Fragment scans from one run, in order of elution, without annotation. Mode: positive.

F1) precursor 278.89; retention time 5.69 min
204.56 [100%]
166.54 [27%]
148.87 [19%]
264.43 [9%]
232.31 [8%]
251.12 [7%]
108.84 [5%]
216.51 [5%]

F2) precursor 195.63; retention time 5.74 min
163.57 [100%]
181.46 [37%]
176.83 [19%]
180.43 [13%]
166.87 [12%]
162.61 [10%]
195.72 [6%]
178.47 [4%]

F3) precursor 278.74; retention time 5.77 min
204.35 [100%]
148.88 [20%]
166.70 [17%]
218.39 [11%]
246.41 [10%]
264.58 [8%]
278.90 [5%]
250.68 [5%]
174.64 [3%]

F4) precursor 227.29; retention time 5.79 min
226.92 [100%]
208.92 [19%]
168.35 [14%]
113.72 [12%]
80.98 [11%]
208.17 [11%]
190.94 [8%]
152.91 [8%]
216.47 [8%]
181.45 [6%]
201.49 [5%]
180.76 [4%]
166.99 [3%]

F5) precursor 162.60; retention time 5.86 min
162.82 [100%]
130.73 [79%]
106.77 [50%]
148.20 [42%]
134.81 [40%]
104.99 [28%]
144.40 [26%]
118.99 [24%]
129.65 [23%]
108.61 [22%]
88.69 [21%]
118.38 [16%]
131.67 [12%]
116.72 [9%]
100.97 [4%]
99.94 [3%]

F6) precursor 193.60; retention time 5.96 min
179.55 [100%]
161.56 [68%]
122.41 [25%]
160.88 [25%]
149.44 [15%]
178.46 [14%]
116.56 [11%]
153.58 [11%]
162.70 [9%]
176.76 [7%]
174.40 [6%]
105.12 [5%]
164.38 [4%]
175.69 [3%]

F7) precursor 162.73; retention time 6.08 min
144.61 [100%]
162.83 [69%]
130.64 [58%]
118.67 [49%]
106.59 [42%]
147.93 [39%]
152.57 [17%]
117.49 [15%]
100.13 [14%]
148.59 [13%]
133.48 [12%]
105.06 [11%]
120.82 [10%]
88.93 [8%]
110.62 [7%]
72.56 [7%]
129.62 [6%]
131.45 [4%]
116.69 [3%]

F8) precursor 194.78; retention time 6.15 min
179.79 [100%]
162.58 [98%]
161.52 [98%]
186.63 [19%]
194.83 [19%]
180.67 [14%]
176.63 [14%]
138.83 [10%]
130.26 [7%]
166.87 [5%]
185.66 [4%]

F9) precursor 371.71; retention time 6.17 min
354.62 [100%]
355.80 [25%]
128.73 [17%]
146.84 [8%]
258.60 [5%]
170.73 [4%]

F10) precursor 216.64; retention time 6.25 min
216.75 [100%]
198.54 [91%]
202.47 [39%]
110.85 [27%]
184.91 [22%]
71.51 [20%]
200.03 [19%]
73.59 [7%]
159.72 [4%]
190.68 [4%]
143.65 [4%]

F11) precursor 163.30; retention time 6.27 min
106.55 [100%]
149.67 [88%]
130.55 [75%]
148.50 [70%]
131.74 [44%]
118.51 [40%]
133.69 [39%]
144.98 [26%]
163.67 [17%]
84.47 [16%]
100.42 [15%]
116.43 [13%]
105.79 [13%]
107.78 [11%]
89.85 [10%]
104.61 [10%]
88.86 [8%]

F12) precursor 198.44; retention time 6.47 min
152.73 [100%]
165.44 [100%]
179.70 [84%]
144.73 [82%]
182.97 [77%]
155.49 [63%]
84.50 [57%]
190.23 [52%]
96.00 [48%]
154.78 [44%]
162.34 [43%]
180.72 [38%]
85.89 [37%]
163.82 [34%]
166.10 [23%]
56.49 [22%]
166.82 [17%]

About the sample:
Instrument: LCQ Advantage
Preparation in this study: Culture extracts fractionated into seven fractions (A-G), each run in triplicate; LC-MS/MS on an LCQ Advantage ion trap.
Run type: medium control
Treatment: untreated
Data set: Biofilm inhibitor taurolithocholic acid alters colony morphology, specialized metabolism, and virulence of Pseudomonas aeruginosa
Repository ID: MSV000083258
